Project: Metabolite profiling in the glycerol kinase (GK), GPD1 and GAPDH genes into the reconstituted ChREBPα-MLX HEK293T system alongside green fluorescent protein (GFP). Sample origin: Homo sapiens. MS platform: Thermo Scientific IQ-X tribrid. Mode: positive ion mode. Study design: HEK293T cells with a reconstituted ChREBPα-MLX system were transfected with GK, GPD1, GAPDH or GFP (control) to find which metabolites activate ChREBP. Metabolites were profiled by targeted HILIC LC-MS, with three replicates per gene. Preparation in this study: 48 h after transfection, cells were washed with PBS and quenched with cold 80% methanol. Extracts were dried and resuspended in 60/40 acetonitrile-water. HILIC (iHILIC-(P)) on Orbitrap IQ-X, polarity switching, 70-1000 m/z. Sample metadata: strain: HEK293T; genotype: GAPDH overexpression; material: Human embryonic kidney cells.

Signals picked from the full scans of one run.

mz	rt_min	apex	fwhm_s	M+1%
291.130	9.24	3.2e5	8	13
190.108	9.24	1.9e5	27	18
250.051	9.24	1.7e5	16	-
100.112	9.24	1.4e5	22	-
349.118	9.24	1.3e5	28	17
266.056	9.24	9.8e4	13	-
188.176	9.24	8.9e4	16	-
250.082	9.24	8.7e4	13	-
115.123	9.24	8.3e4	27	-
234.077	9.24	7.0e4	13	-
112.087	9.24	6.6e4	30	-
903.651	9.24	5.8e4	11	-
152.057	9.24	5.8e4	8	-
332.075	9.24	5.5e4	8	-
346.048	9.24	5.0e4	9	-
903.817	9.24	5.0e4	8	-
903.734	9.24	4.9e4	23	-
174.896	9.24	4.9e4	8	-
464.193	9.24	4.6e4	6	-
200.184	9.24	4.6e4	349	-
158.922	9.24	4.3e4	9	-
165.114	9.24	4.0e4	197	-
252.171	9.24	3.8e4	17	-
222.030	9.24	3.4e4	13	-
330.074	9.24	3.4e4	9	-
168.066	9.26	1.3e5	27	-
538.084	9.26	1.2e5	6	-
306.077	9.26	1.1e5	23	-
766.932	9.26	9.7e4	12	-
417.162	9.26	7.9e4	11	-
198.209	9.26	6.9e4	30	28
117.066	9.26	6.6e4	27	-
767.087	9.26	6.2e4	14	-
426.092	9.26	5.2e4	6	-
348.141	9.31	4.6e5	9	16
905.735	9.31	1.7e5	11	-
712.008	9.31	7.2e4	12	-
334.125	9.31	6.1e4	9	-
712.081	9.31	5.7e4	15	-
311.971	9.31	4.4e4	6	-
158.027	9.34	1.3e5	9	-
104.101	9.34	9.2e4	14	-
442.966	9.34	6.2e4	8	-
375.115	9.34	5.7e4	8	-
426.992	9.34	4.5e4	8	-
766.469	9.34	4.4e4	12	-
311.091	9.34	4.4e4	9	-
295.997	9.34	3.9e4	9	-
830.509	9.37	5.1e5	8	-
261.037	9.37	4.5e5	6	-
225.016	9.37	4.0e5	8	-
830.425	9.37	3.9e5	9	-
830.342	9.37	3.6e5	6	142
906.009	9.37	3.4e5	6	-
243.027	9.37	3.2e5	8	-
127.039	9.37	3.0e5	6	-
830.843	9.37	2.9e5	9	-
105.104	9.37	2.6e5	11	-
830.759	9.37	2.3e5	11	-
906.192	9.37	2.3e5	11	-
278.064	9.37	2.3e5	6	-
766.855	9.37	2.3e5	6	-
906.100	9.37	2.2e5	9	-
442.148	9.37	1.9e5	6	-
905.645	9.37	1.8e5	8	-
830.926	9.37	1.7e5	6	-
207.006	9.37	1.6e5	6	-
766.624	9.37	1.6e5	8	-
105.113	9.37	1.5e5	9	-
766.701	9.37	1.3e5	11	-
996.309	9.37	1.0e5	8	-
98.984	9.37	9.8e4	8	-
427.096	9.37	9.2e4	6	-
830.175	9.37	9.1e4	11	-
182.085	9.37	8.6e4	9	-
145.097	9.37	8.6e4	9	-
996.208	9.37	8.4e4	12	-
283.019	9.37	7.9e4	6	-
333.059	9.37	7.8e4	6	-
996.610	9.37	7.6e4	11	-
347.091	9.37	7.1e4	6	-
985.709	9.37	6.7e4	9	-
377.168	9.37	6.7e4	6	-
712.224	9.37	5.6e4	11	-
298.993	9.37	5.5e4	8	-
905.554	9.37	5.1e4	6	-
272.154	9.37	4.7e4	8	-
103.828	9.37	4.6e4	8	-
145.134	9.37	4.6e4	34	-
985.801	9.37	3.7e4	20	-
359.086	9.37	3.5e4	9	-
104.111	9.39	5.1e5	11	9
830.592	9.39	5.0e5	9	-
104.112	9.39	4.0e5	8	11
905.918	9.39	2.6e5	12	-
905.826	9.39	2.3e5	11	-
906.282	9.39	2.2e5	6	-
104.113	9.39	1.6e5	9	-
319.114	9.39	1.6e5	8	-
766.778	9.39	1.5e5	12	-
767.010	9.39	1.3e5	14	-
996.509	9.39	1.3e5	11	-
295.150	9.39	1.2e5	15	-
830.258	9.39	9.5e4	18	-
906.373	9.39	9.5e4	12	-
104.114	9.39	9.2e4	9	-
766.547	9.39	9.1e4	9	-
712.152	9.39	8.3e4	11	-
790.003	9.39	7.6e4	6	-
831.094	9.39	7.6e4	12	-
996.409	9.39	7.2e4	17	-
768.033	9.39	6.8e4	6	-
481.107	9.39	6.7e4	8	-
906.464	9.39	6.7e4	12	-
104.388	9.39	3.9e4	9	-
996.808	9.39	3.9e4	11	-
781.011	9.42	4.5e4	6	-
104.118	9.42	4.5e4	14	-
654.187	9.44	2.5e5	8	19
309.166	9.44	2.1e5	11	10
327.597	9.44	1.8e5	9	41
195.977	9.44	8.9e4	6	-
750.070	9.44	4.1e4	8	-
547.000	9.47	3.6e5	9	20
545.955	9.47	2.8e5	9	13
586.978	9.47	2.7e5	7	16
97.991	9.47	2.2e5	11	-
627.950	9.47	2.0e5	11	23
567.929	9.47	1.3e5	11	24
551.955	9.47	9.3e4	12	21
124.041	9.47	8.3e4	11	-
589.010	9.47	7.9e4	9	44
592.969	9.47	7.6e4	7	56
127.000	9.47	7.4e4	9	-
82.014	9.47	6.7e4	11	-
127.003	9.47	6.0e4	11	-
633.996	9.47	5.9e4	6	-
165.051	9.47	5.3e4	11	-
547.983	9.47	4.8e4	7	-
132.492	9.47	4.2e4	7	-
115.218	9.47	4.1e4	6	-
132.495	9.47	3.4e4	7	-
139.018	9.49	1.8e5	11	-
141.051	9.49	1.0e5	9	-
100.024	9.49	5.4e4	12	-
395.088	9.52	4.7e5	8	13
172.061	9.52	2.6e5	8	-
192.051	9.52	4.5e4	6	-
192.033	9.52	3.9e4	23	-
347.168	9.52	3.5e4	8	-
428.038	9.54	2.6e5	17	11
348.071	9.54	2.3e5	23	12
834.064	9.54	5.5e4	11	51
812.095	9.54	4.8e4	8	-
715.966	9.54	4.1e4	8	-
360.141	9.54	3.7e4	8	-
137.059	9.54	3.5e4	25	-
130.050	9.57	5.7e5	11	6
247.094	9.57	4.8e5	15	9
327.081	9.57	4.0e5	8	14
287.088	9.57	2.9e5	8	10
323.091	9.57	1.7e5	9	11
84.044	9.57	1.4e5	11	-
269.077	9.57	1.1e5	8	-
263.088	9.57	1.0e5	8	-
158.045	9.57	8.9e4	8	-
304.026	9.57	5.5e4	8	-
264.054	9.57	5.5e4	11	-
241.082	9.57	5.3e4	8	-
88.112	9.59	2.5e5	81	-
102.055	9.59	2.3e5	81	-
250.051	9.59	2.2e5	6	-
408.162	9.59	9.0e4	6	-
292.010	9.59	8.5e4	8	-
273.999	9.59	5.8e4	6	-
266.056	9.59	5.8e4	6	-
182.081	9.59	4.9e4	190	-
744.084	9.62	4.6e5	8	28
262.051	9.62	1.6e5	17	-
228.089	9.62	1.3e5	28	-
340.082	9.62	8.1e4	8	-
337.053	9.62	4.9e4	8	-
365.208	9.62	4.5e4	69	-
854.124	9.62	4.1e4	6	-
396.141	9.62	3.4e4	8	-
194.085	9.64	2.9e5	55	8
248.077	9.64	1.2e5	16	11
228.087	9.64	8.8e4	78	-
228.110	9.64	6.3e4	72	-
335.109	9.64	4.3e4	6	-
234.088	9.64	3.7e4	8	-
296.499	9.64	3.6e4	9	66
334.036	9.64	3.5e4	8	-
187.001	9.67	4.0e4	11	-
229.098	9.67	3.7e4	69	-
404.026	9.70	5.2e5	8	12
134.045	9.70	2.1e5	8	-
291.083	9.70	1.8e5	8	-
645.133	9.70	1.1e5	8	27
174.887	9.70	9.1e4	9	-
